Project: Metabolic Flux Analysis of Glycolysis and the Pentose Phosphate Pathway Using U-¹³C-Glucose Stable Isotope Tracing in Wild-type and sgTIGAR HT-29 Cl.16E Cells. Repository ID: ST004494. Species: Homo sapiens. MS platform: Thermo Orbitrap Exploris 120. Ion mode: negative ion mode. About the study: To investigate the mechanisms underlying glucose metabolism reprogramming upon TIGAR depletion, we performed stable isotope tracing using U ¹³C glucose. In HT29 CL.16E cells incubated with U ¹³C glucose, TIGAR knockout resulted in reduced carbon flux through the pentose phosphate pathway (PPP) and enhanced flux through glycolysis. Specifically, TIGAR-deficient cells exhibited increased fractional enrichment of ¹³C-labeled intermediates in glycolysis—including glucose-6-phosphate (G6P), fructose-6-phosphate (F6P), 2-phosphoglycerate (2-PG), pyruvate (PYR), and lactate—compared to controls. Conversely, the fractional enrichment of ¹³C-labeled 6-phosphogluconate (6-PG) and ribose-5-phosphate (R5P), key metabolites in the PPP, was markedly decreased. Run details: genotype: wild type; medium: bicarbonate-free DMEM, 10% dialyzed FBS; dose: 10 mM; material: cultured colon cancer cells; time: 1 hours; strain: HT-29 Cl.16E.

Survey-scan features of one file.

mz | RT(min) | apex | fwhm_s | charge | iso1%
264.4740 | 6.26 | 1.9e6 | 4 | 2 | 19
415.9307 | 6.26 | 1.0e6 | 3 | - | -
783.9644 | 6.26 | 9.1e5 | 2 | 2 | 62
394.9008 | 6.26 | 8.9e5 | 4 | - | -
538.9475 | 6.26 | 6.2e5 | 4 | 1 | 54
264.9799 | 6.26 | 3.7e5 | 2 | - | -
278.8717 | 6.26 | 3.6e5 | 4 | - | -
508.0114 | 6.26 | 3.4e5 | 2 | 1 | 28
312.4638 | 6.26 | 3.3e5 | 3 | 2 | 22
447.9915 | 6.26 | 2.7e5 | 3 | - | -
1037.9605 | 6.26 | 2.1e5 | 3 | - | -
535.9464 | 6.26 | 2.0e5 | 1 | - | -
402.9949 | 6.26 | 1.8e5 | 6 | - | -
794.4445 | 6.26 | 1.8e5 | 2 | - | -
311.4692 | 6.26 | 1.8e5 | 2 | - | -
217.0031 | 6.27 | 1.6e6 | 7 | 1 | 8
431.0389 | 6.27 | 1.2e6 | 5 | 1 | 30
781.4559 | 6.27 | 1.2e6 | 3 | 2 | 63
202.0263 | 6.27 | 9.2e5 | 4 | 1 | 17
545.9684 | 6.27 | 5.5e5 | 4 | 1 | 21
266.9824 | 6.27 | 5.2e5 | 3 | 2 | 29
607.9242 | 6.27 | 4.6e5 | 4 | 1 | 32
1034.9525 | 6.27 | 3.7e5 | 5 | 1 | 71
135.0442 | 6.27 | 3.4e5 | 3 | - | -
796.4540 | 6.27 | 3.0e5 | 3 | 2 | 48
562.9060 | 6.27 | 3.0e5 | 5 | - | -
272.4806 | 6.27 | 2.7e5 | 3 | - | -
806.9421 | 6.27 | 2.4e5 | 2 | 2 | 54
158.9256 | 6.27 | 2.2e5 | 4 | - | -
260.8608 | 6.27 | 1.9e5 | 4 | - | -
522.4911 | 6.27 | 1.9e5 | 4 | - | -
302.4639 | 6.27 | 1.8e5 | 5 | - | -
429.0321 | 6.27 | 1.8e5 | 4 | - | -
397.9200 | 6.27 | 1.6e6 | 4 | 1 | 18
202.0788 | 6.27 | 1.5e6 | 5 | 1 | 15
530.4652 | 6.27 | 1.3e6 | 3 | 2 | 80
393.9044 | 6.27 | 9.3e5 | 4 | - | -
203.0866 | 6.27 | 9.0e5 | 5 | - | -
510.0019 | 6.27 | 8.9e5 | 4 | - | -
466.0021 | 6.27 | 7.4e5 | 3 | 1 | 27
116.0256 | 6.27 | 7.1e5 | 3 | - | -
338.9887 | 6.27 | 7.0e5 | 5 | - | -
792.9444 | 6.27 | 6.2e5 | 3 | 2 | 76
565.9553 | 6.27 | 5.3e5 | 3 | 1 | 25
805.9435 | 6.27 | 2.9e5 | 4 | - | -
1039.9698 | 6.27 | 2.6e5 | 3 | - | -
265.1479 | 6.27 | 2.6e5 | 4 | - | -
265.4818 | 6.27 | 2.5e5 | 4 | - | -
296.8823 | 6.27 | 2.2e5 | 4 | - | -
395.9133 | 6.27 | 2.1e5 | 2 | - | -
547.9443 | 6.27 | 1.8e5 | 3 | - | -
197.0398 | 6.28 | 1.4e6 | 2 | - | -
508.9984 | 6.28 | 1.2e6 | 5 | - | -
115.0222 | 6.28 | 7.9e5 | 5 | - | -
794.9533 | 6.28 | 5.9e5 | 3 | 2 | 79
539.4495 | 6.28 | 4.6e5 | 2 | 2 | 74
554.9566 | 6.28 | 2.4e5 | 5 | 1 | 45
284.9783 | 6.28 | 2.4e5 | 3 | - | -
815.9288 | 6.28 | 1.7e5 | 3 | - | -
194.0298 | 6.28 | 5.1e5 | 4 | - | -
603.9565 | 6.28 | 3.2e5 | 5 | - | -
88.0404 | 6.28 | 2.7e5 | 9 | - | -
235.9737 | 6.28 | 2.4e5 | 5 | - | -
203.0231 | 6.29 | 8.3e5 | 2 | - | -
528.9738 | 6.29 | 3.7e5 | 8 | - | -
806.4439 | 6.29 | 3.1e5 | 4 | - | -
814.4277 | 6.29 | 2.0e5 | 5 | - | -
288.9966 | 6.29 | 1.8e5 | 4 | - | -
816.9357 | 6.29 | 1.8e5 | 4 | - | -
532.9872 | 6.29 | 6.4e5 | 8 | 1 | 23
550.9417 | 6.29 | 2.9e5 | 5 | - | -
615.9799 | 6.29 | 1.8e5 | 5 | - | -
112.0122 | 6.30 | 5.7e5 | 5 | - | -
194.0298 | 6.30 | 5.4e5 | 2 | - | -
543.9443 | 6.30 | 2.6e5 | 8 | - | -
195.0331 | 6.30 | 1.4e6 | 4 | - | -
141.0170 | 6.30 | 1.1e6 | 2 | - | -
168.9894 | 6.30 | 3.8e5 | 14 | - | -
481.0003 | 6.30 | 2.0e5 | 11 | - | -
196.8949 | 6.31 | 5.6e5 | 7 | - | -
113.0155 | 6.31 | 5.1e5 | 6 | - | -
196.0365 | 6.32 | 1.9e6 | 9 | - | -
741.0066 | 6.32 | 2.5e5 | 3 | 2 | 53
476.5193 | 6.32 | 4.6e5 | 3 | 2 | 57
730.0170 | 6.32 | 1.8e5 | 4 | 2 | 73
197.0398 | 6.33 | 1.6e6 | 2 | - | -
447.0626 | 6.33 | 1.5e6 | 4 | 1 | 13
173.0092 | 6.33 | 6.4e5 | 11 | - | -
954.0562 | 6.33 | 2.8e5 | 3 | 1 | 40
932.0761 | 6.33 | 1.9e5 | 4 | 1 | 33
116.0256 | 6.33 | 7.8e5 | 7 | - | -
304.0609 | 6.33 | 4.4e5 | 3 | - | -
469.0445 | 6.33 | 4.1e5 | 5 | 1 | 22
976.0320 | 6.33 | 1.9e5 | 3 | 1 | 56
195.0331 | 6.34 | 1.4e6 | 3 | - | -
254.9912 | 6.34 | 9.4e5 | 2 | 1 | 8
247.0572 | 6.34 | 8.0e5 | 2 | 1 | 10
115.0222 | 6.34 | 7.7e5 | 5 | - | -
114.0189 | 6.34 | 5.8e5 | 11 | - | -
87.0087 | 6.34 | 5.4e5 | 11 | - | -
129.0194 | 6.34 | 3.5e5 | 8 | - | -
85.0295 | 6.34 | 3.0e5 | 12 | - | -
113.0356 | 6.34 | 2.5e5 | 3 | - | -
272.0888 | 6.34 | 2.2e5 | 3 | - | -
236.9880 | 6.35 | 4.2e5 | 7 | - | -
549.9524 | 6.36 | 5.6e5 | 8 | - | -
294.9935 | 6.36 | 4.4e5 | 7 | - | -
192.0231 | 6.37 | 6.2e5 | 4 | - | -
113.0155 | 6.37 | 4.4e5 | 4 | - | -
194.9058 | 6.37 | 1.0e6 | 1 | - | -
303.0834 | 6.37 | 8.9e5 | 3 | 1 | 12
88.9880 | 6.37 | 7.8e5 | 9 | - | -
288.9496 | 6.37 | 4.0e5 | 7 | - | -
187.9957 | 6.38 | 2.4e5 | 4 | - | -
171.9106 | 6.38 | 3.9e5 | 5 | - | -
317.0991 | 6.39 | 4.5e5 | 3 | 1 | 13
117.0104 | 6.39 | 1.8e5 | 10 | - | -
115.0037 | 6.39 | 1.4e6 | 15 | - | -
210.9723 | 6.39 | 1.8e5 | 10 | - | -
146.9660 | 6.40 | 2.6e5 | 2 | - | -
194.0298 | 6.40 | 3.1e5 | 2 | - | -
141.0170 | 6.41 | 1.7e6 | 6 | - | -
243.0623 | 6.41 | 1.9e5 | 4 | - | -
134.8947 | 6.41 | 5.0e5 | 16 | - | -
135.0210 | 6.41 | 4.4e5 | 16 | - | -
275.0885 | 6.41 | 4.3e5 | 2 | 1 | 11
376.0432 | 6.42 | 8.1e5 | 2 | 1 | 13
398.0252 | 6.42 | 4.1e5 | 3 | 1 | 10
271.0572 | 6.43 | 5.0e5 | 3 | 1 | 13
88.0404 | 6.43 | 1.8e5 | 1 | - | -
402.0109 | 6.44 | 1.3e6 | 3 | 1 | 11
195.9058 | 6.44 | 2.5e5 | 11 | - | -
423.9929 | 6.44 | 2.3e5 | 4 | 1 | 14
610.0900 | 6.44 | 8.5e5 | 3 | 1 | 15
272.8832 | 6.44 | 2.6e5 | 10 | - | -
194.9058 | 6.45 | 1.6e6 | 9 | - | -
632.0721 | 6.45 | 1.8e5 | 3 | 1 | 18
116.9286 | 6.45 | 7.1e5 | 7 | - | -
282.9577 | 6.46 | 2.4e5 | 11 | - | -
305.0231 | 6.46 | 1.8e5 | 10 | - | -
143.9915 | 6.47 | 2.9e5 | 7 | - | -
78.9590 | 6.47 | 6.0e5 | 4 | - | -
116.9286 | 6.48 | 6.3e5 | 2 | - | -
134.0472 | 6.48 | 4.4e5 | 12 | - | -
620.0202 | 6.49 | 1.5e6 | 3 | 1 | 17
764.0502 | 6.49 | 1.0e6 | 3 | 1 | 23
195.0331 | 6.49 | 2.2e5 | 1 | - | -
663.9842 | 6.49 | 2.2e5 | 3 | 1 | 21
82.4526 | 6.49 | 1.8e5 | 3 | - | -
111.0088 | 6.49 | 9.4e5 | 2 | - | -
141.0170 | 6.51 | 1.9e6 | 6 | - | -
146.9660 | 6.51 | 9.1e5 | 7 | - | -
195.0331 | 6.52 | 2.6e5 | 2 | - | -
116.9725 | 6.52 | 1.7e5 | 8 | - | -
88.0404 | 6.53 | 2.0e5 | 6 | - | -
141.0170 | 6.53 | 1.8e6 | 2 | - | -
197.0398 | 6.53 | 7.7e5 | 1 | - | -
194.0297 | 6.53 | 3.8e5 | 1 | - | -
78.9590 | 6.53 | 8.8e5 | 1 | - | -
175.0158 | 6.53 | 2.8e5 | 1 | - | -
113.0155 | 6.54 | 1.9e6 | 1 | - | -
115.0222 | 6.55 | 8.1e5 | 2 | - | -
73.0295 | 6.55 | 8.0e5 | 1 | - | -
114.0189 | 6.55 | 7.8e5 | 2 | - | -
116.0256 | 6.55 | 6.2e5 | 3 | - | -
610.1131 | 6.55 | 5.5e5 | 3 | - | -
646.8857 | 6.55 | 2.1e5 | 3 | - | -
141.0170 | 6.55 | 1.4e6 | 7 | - | -
78.9591 | 6.55 | 1.3e6 | 2 | - | -
297.0003 | 6.55 | 8.3e5 | 3 | 1 | 10
175.0158 | 6.55 | 5.6e5 | 1 | - | -
293.9971 | 6.55 | 4.9e5 | 5 | - | -
608.9155 | 6.55 | 4.7e5 | 5 | - | -
372.9707 | 6.55 | 3.9e5 | 3 | 1 | 10
296.0039 | 6.55 | 2.5e5 | 3 | - | -
630.9110 | 6.55 | 2.1e5 | 4 | - | -
300.0103 | 6.55 | 1.8e5 | 4 | - | -
337.0405 | 6.56 | 5.1e5 | 3 | 1 | 8
548.9075 | 6.56 | 4.3e5 | 4 | - | -
779.8893 | 6.56 | 3.4e5 | 3 | - | -
624.8883 | 6.56 | 2.6e5 | 5 | 1 | 30
323.0287 | 6.56 | 2.6e5 | 4 | - | -
790.8845 | 6.56 | 2.0e5 | 3 | 2 | 49
339.0471 | 6.56 | 2.0e5 | 3 | - | -
518.4365 | 6.56 | 1.7e5 | 3 | - | -
73.0295 | 6.57 | 1.2e6 | 3 | - | -
602.9072 | 6.57 | 2.3e5 | 5 | - | -
99.0087 | 6.57 | 2.2e5 | 2 | - | -
1032.8681 | 6.57 | 2.0e5 | 3 | 1 | 49
397.9200 | 6.57 | 1.8e5 | 5 | - | -
385.0071 | 6.57 | 1.7e5 | 3 | - | -
78.9591 | 6.57 | 1.8e6 | 4 | - | -
526.9251 | 6.57 | 1.3e6 | 5 | - | -
192.0234 | 6.57 | 1.2e6 | 2 | - | -
410.9139 | 6.57 | 9.1e5 | 5 | 1 | 18
515.9286 | 6.57 | 6.1e5 | 3 | 2 | 46
746.9194 | 6.57 | 4.3e5 | 3 | 2 | 62
509.9599 | 6.57 | 3.6e5 | 5 | - | -
624.9033 | 6.57 | 1.8e5 | 5 | - | -
392.9034 | 6.58 | 1.8e6 | 5 | 1 | 13
586.9338 | 6.58 | 9.5e5 | 5 | 1 | 25
526.9127 | 6.58 | 8.6e5 | 4 | 1 | 23
112.0517 | 6.58 | 6.5e5 | 6 | - | -
569.9686 | 6.58 | 5.3e5 | 5 | - | -
768.9007 | 6.58 | 4.7e5 | 3 | 2 | 53
542.9280 | 6.58 | 4.3e5 | 2 | - | -
1010.8852 | 6.58 | 3.5e5 | 3 | 1 | 50
252.9604 | 6.58 | 3.5e5 | 6 | - | -
520.9174 | 6.58 | 3.4e5 | 4 | - | -
254.4701 | 6.58 | 2.7e5 | 5 | - | -
493.9459 | 6.58 | 1.5e6 | 4 | 2 | 35
757.9100 | 6.58 | 5.9e5 | 3 | 2 | 46
408.0117 | 6.58 | 5.3e5 | 6 | - | -
496.4543 | 6.58 | 3.4e5 | 3 | 1 | 21
157.0142 | 6.58 | 2.8e5 | 2 | - | -
966.9294 | 6.58 | 2.2e5 | 3 | 1 | 37
442.9748 | 6.58 | 2.0e5 | 6 | - | -
504.9311 | 6.58 | 7.3e5 | 5 | 1 | 33
988.9030 | 6.58 | 2.8e5 | 4 | 1 | 46
999.8930 | 6.58 | 2.2e5 | 3 | - | -
580.9292 | 6.58 | 1.9e5 | 5 | - | -
461.9248 | 6.58 | 1.8e5 | 5 | - | -
771.4098 | 6.58 | 1.8e5 | 2 | - | -
133.0143 | 6.59 | 1.4e6 | 3 | - | -
217.0030 | 6.59 | 9.0e5 | 6 | 1 | 8
196.8949 | 6.59 | 2.8e5 | 3 | - | -
505.4389 | 6.59 | 2.0e5 | 4 | - | -
175.0248 | 6.59 | 8.8e5 | 2 | 1 | 10
96.9696 | 6.59 | 5.2e5 | 17 | - | -
202.0263 | 6.59 | 2.9e5 | 6 | - | -
394.9008 | 6.59 | 2.5e5 | 6 | - | -
591.0119 | 6.60 | 1.8e5 | 2 | 1 | 48
157.0142 | 6.61 | 1.0e6 | 2 | - | -
811.0132 | 6.61 | 3.8e5 | 3 | 2 | 65
800.0218 | 6.61 | 3.7e5 | 3 | 2 | 58
203.0230 | 6.61 | 3.2e5 | 2 | - | -
580.0193 | 6.61 | 2.9e5 | 2 | 2 | 45
832.9965 | 6.61 | 2.8e5 | 2 | 2 | 66
843.9849 | 6.61 | 2.0e5 | 2 | 2 | 57
111.0200 | 6.61 | 1.5e6 | 3 | 1 | 8
175.0248 | 6.61 | 1.3e6 | 2 | 1 | 7
569.0285 | 6.61 | 4.4e5 | 5 | 2 | 51
822.0052 | 6.61 | 3.7e5 | 2 | 2 | 60
86.0328 | 6.61 | 2.2e5 | 2 | - | -
554.1232 | 6.62 | 5.7e5 | 3 | 1 | 24
89.0244 | 6.62 | 4.8e5 | 56 | - | -
191.0139 | 6.62 | 2.0e5 | 6 | - | -
175.0159 | 6.62 | 6.4e5 | 4 | 1 | 18
886.0982 | 6.62 | 2.7e5 | 5 | 2 | 89
147.0299 | 6.62 | 2.0e5 | 5 | - | -
560.5461 | 6.62 | 2.0e5 | 4 | 2 | 65
191.0249 | 6.62 | 1.9e5 | 7 | - | -
87.0087 | 6.62 | 1.3e6 | 10 | - | -
876.1074 | 6.62 | 2.7e5 | 4 | 2 | 59
135.0210 | 6.62 | 2.3e5 | 4 | - | -
558.0376 | 6.63 | 1.4e6 | 4 | 2 | 54
339.0521 | 6.63 | 3.1e5 | 3 | - | -
179.0293 | 6.63 | 1.9e5 | 4 | - | -
173.0092 | 6.63 | 1.8e6 | 9 | 1 | 10
202.0788 | 6.63 | 1.4e6 | 5 | 1 | 16
114.0189 | 6.63 | 1.1e6 | 8 | - | -
316.0596 | 6.63 | 7.0e5 | 4 | 1 | 20
353.0044 | 6.63 | 2.9e5 | 3 | - | -
482.1021 | 6.63 | 2.9e5 | 4 | - | -
130.0227 | 6.63 | 2.4e5 | 5 | - | -
74.0247 | 6.63 | 2.1e5 | 3 | - | -
235.9737 | 6.63 | 2.1e5 | 2 | - | -
116.0256 | 6.64 | 1.1e6 | 4 | - | -
254.0783 | 6.64 | 1.0e6 | 4 | 1 | 13
130.9986 | 6.64 | 5.4e5 | 6 | - | -
201.0710 | 6.64 | 4.8e5 | 4 | - | -
307.0698 | 6.64 | 4.4e5 | 3 | - | -
864.1160 | 6.64 | 4.0e5 | 4 | 2 | 75
340.0444 | 6.64 | 2.4e5 | 3 | - | -
178.0259 | 6.64 | 2.3e5 | 6 | - | -
616.1486 | 6.64 | 1.9e5 | 3 | 1 | 55
128.0353 | 6.64 | 9.5e5 | 3 | 1 | 10
129.0194 | 6.64 | 8.3e5 | 6 | - | -
85.0295 | 6.64 | 6.7e5 | 10 | - | -
875.1070 | 6.64 | 4.9e5 | 4 | 2 | 53
326.0429 | 6.64 | 2.1e5 | 3 | - | -
179.0462 | 6.64 | 2.1e5 | 3 | - | -
853.1286 | 6.64 | 1.7e5 | 4 | 2 | 55
296.0634 | 6.65 | 9.0e5 | 4 | 2 | 22
203.0866 | 6.65 | 7.8e5 | 5 | - | -
143.0462 | 6.65 | 6.3e5 | 3 | - | -
177.0226 | 6.65 | 2.9e5 | 4 | - | -
316.5614 | 6.65 | 2.7e5 | 2 | 2 | 51
90.0188 | 6.65 | 1.8e5 | 3 | - | -
1038.4327 | 6.65 | 1.8e5 | 2 | - | -
152.7873 | 6.65 | 1.8e5 | 3 | - | -
115.0222 | 6.65 | 1.3e6 | 6 | - | -
615.1439 | 6.65 | 7.9e5 | 4 | - | -
649.1012 | 6.65 | 6.4e5 | 5 | 1 | 27
70.3478 | 6.65 | 3.5e5 | 5 | - | -
130.0874 | 6.65 | 3.1e5 | 117 | - | -
88.0121 | 6.65 | 2.9e5 | 9 | - | -
210.0884 | 6.65 | 2.3e5 | 4 | - | -
95.0251 | 6.65 | 1.9e5 | 4 | - | -
86.0328 | 6.66 | 3.0e5 | 4 | - | -
88.0404 | 6.66 | 2.6e5 | 15 | - | -
254.9817 | 6.66 | 2.2e5 | 3 | - | -
308.0832 | 6.66 | 1.9e5 | 4 | - | -
131.0261 | 6.66 | 1.8e5 | 8 | - | -
361.9962 | 6.66 | 1.8e5 | 4 | - | -
667.0645 | 6.67 | 1.3e6 | 3 | 1 | 27
175.0166 | 6.67 | 4.5e5 | 2 | 1 | 22
334.0263 | 6.67 | 2.7e5 | 3 | 2 | 37
711.0700 | 6.67 | 1.7e5 | 5 | - | -
671.0828 | 6.67 | 3.0e5 | 4 | - | -
897.0893 | 6.67 | 2.3e5 | 2 | 2 | 55
120.0316 | 6.67 | 2.2e5 | 103 | - | -
689.0463 | 6.67 | 2.4e5 | 4 | 1 | 34
281.0375 | 6.67 | 1.9e5 | 4 | - | -
333.0286 | 6.68 | 4.2e5 | 4 | - | -
194.0298 | 6.68 | 9.4e5 | 2 | - | -
677.0904 | 6.69 | 9.8e5 | 3 | 1 | 24
135.0209 | 6.69 | 2.2e5 | 1 | - | -
666.0994 | 6.69 | 1.8e5 | 2 | 1 | 39
693.0648 | 6.69 | 1.8e5 | 3 | - | -
526.9252 | 6.70 | 3.8e5 | 5 | 1 | 15
236.9880 | 6.70 | 2.5e5 | 7 | - | -
759.0937 | 6.70 | 2.3e5 | 3 | 1 | 26
775.0680 | 6.70 | 2.0e5 | 3 | 1 | 41
463.9990 | 6.71 | 3.0e5 | 4 | 1 | 18
442.0171 | 6.72 | 1.8e6 | 5 | 1 | 14
447.0340 | 6.72 | 3.3e5 | 5 | 1 | 20
189.0405 | 6.73 | 6.1e5 | 4 | 1 | 8
146.9660 | 6.75 | 9.2e5 | 4 | - | -
116.9286 | 6.75 | 6.6e5 | 5 | - | -
143.9915 | 6.75 | 2.9e5 | 5 | - | -
141.0170 | 6.75 | 1.8e6 | 8 | - | -
194.9058 | 6.76 | 1.6e6 | 6 | - | -
272.8832 | 6.77 | 2.6e5 | 5 | - | -
474.0644 | 6.77 | 4.0e5 | 4 | 1 | 14
115.0222 | 6.77 | 2.6e5 | 1 | - | -
452.0825 | 6.78 | 1.9e6 | 4 | 1 | 14
87.0087 | 6.79 | 5.9e5 | 1 | - | -
134.8947 | 6.79 | 4.9e5 | 8 | - | -
175.0158 | 6.79 | 2.7e5 | 1 | - | -
197.0398 | 6.80 | 1.2e6 | 2 | - | -
196.0365 | 6.80 | 1.7e6 | 5 | - | -
195.0331 | 6.80 | 1.4e6 | 5 | - | -
113.0155 | 6.80 | 1.0e6 | 2 | - | -
312.9497 | 6.80 | 9.1e5 | 3 | 1 | 6
115.0222 | 6.80 | 6.4e5 | 5 | - | -
116.0256 | 6.80 | 5.8e5 | 5 | - | -
644.9725 | 6.80 | 4.4e5 | 5 | - | -
85.0295 | 6.80 | 4.3e5 | 5 | - | -
129.0194 | 6.80 | 3.8e5 | 2 | - | -
295.9845 | 6.80 | 3.1e5 | 3 | - | -
236.9880 | 6.80 | 1.9e5 | 8 | - | -
308.9783 | 6.81 | 2.3e5 | 5 | - | -
323.0286 | 6.81 | 2.9e5 | 4 | 1 | 15
638.9652 | 6.81 | 2.4e5 | 4 | 1 | 15
112.0122 | 6.81 | 1.1e6 | 6 | - | -
112.0517 | 6.81 | 6.1e5 | 95 | - | -
607.0292 | 6.81 | 5.0e5 | 4 | - | -
465.9823 | 6.81 | 2.7e5 | 4 | - | -
639.1396 | 6.81 | 2.0e5 | 4 | 1 | 30
130.9986 | 6.81 | 1.8e5 | 5 | - | -
622.9909 | 6.82 | 1.6e6 | 4 | 1 | 18
197.0398 | 6.82 | 1.2e6 | 4 | 1 | 3
294.9935 | 6.82 | 1.2e6 | 5 | 1 | 8
115.0037 | 6.82 | 5.7e5 | 7 | - | -
114.0189 | 6.82 | 5.1e5 | 4 | - | -
297.0003 | 6.82 | 3.8e5 | 5 | - | -
629.0111 | 6.82 | 3.1e5 | 5 | - | -
584.0439 | 6.82 | 3.0e5 | 3 | - | -
293.9971 | 6.82 | 2.9e5 | 5 | - | -
612.0000 | 6.82 | 2.5e5 | 3 | 1 | 20
113.0244 | 6.82 | 2.3e5 | 4 | - | -
372.9707 | 6.82 | 2.3e5 | 4 | - | -
337.0405 | 6.82 | 2.2e5 | 5 | - | -
726.9752 | 6.82 | 2.3e5 | 5 | 1 | 24
616.9833 | 6.82 | 1.8e5 | 5 | 1 | 22
192.0231 | 6.83 | 9.8e5 | 3 | - | -
116.9286 | 6.83 | 5.3e5 | 2 | - | -
88.0404 | 6.83 | 2.3e5 | 61 | - | -
205.0354 | 6.83 | 1.8e5 | 5 | - | -
173.0092 | 6.84 | 1.0e6 | 5 | 1 | 9
175.0158 | 6.84 | 3.6e5 | 4 | - | -
576.9496 | 6.84 | 2.1e5 | 7 | 1 | 40
202.0788 | 6.85 | 5.4e5 | 7 | - | -
203.0866 | 6.85 | 2.8e5 | 6 | - | -
249.4779 | 6.85 | 2.7e5 | 6 | 2 | 23
131.0350 | 6.85 | 2.6e5 | 4 | - | -
135.0210 | 6.85 | 1.9e5 | 2 | - | -
78.9590 | 6.85 | 1.1e6 | 8 | - | -
398.0273 | 6.85 | 5.2e5 | 7 | 1 | 17
521.9576 | 6.85 | 3.2e5 | 8 | - | -
393.0106 | 6.86 | 9.2e5 | 7 | - | -
414.9800 | 6.86 | 3.3e5 | 7 | 1 | 17
499.9757 | 6.86 | 6.3e5 | 7 | - | -
475.9870 | 6.86 | 2.5e5 | 7 | - | -
494.9588 | 6.87 | 1.1e6 | 7 | 1 | 11
494.9465 | 6.87 | 1.0e6 | 7 | 1 | 22
516.9408 | 6.87 | 5.9e5 | 8 | - | -
499.9632 | 6.87 | 5.8e5 | 7 | - | -
246.9695 | 6.87 | 3.9e5 | 7 | - | -
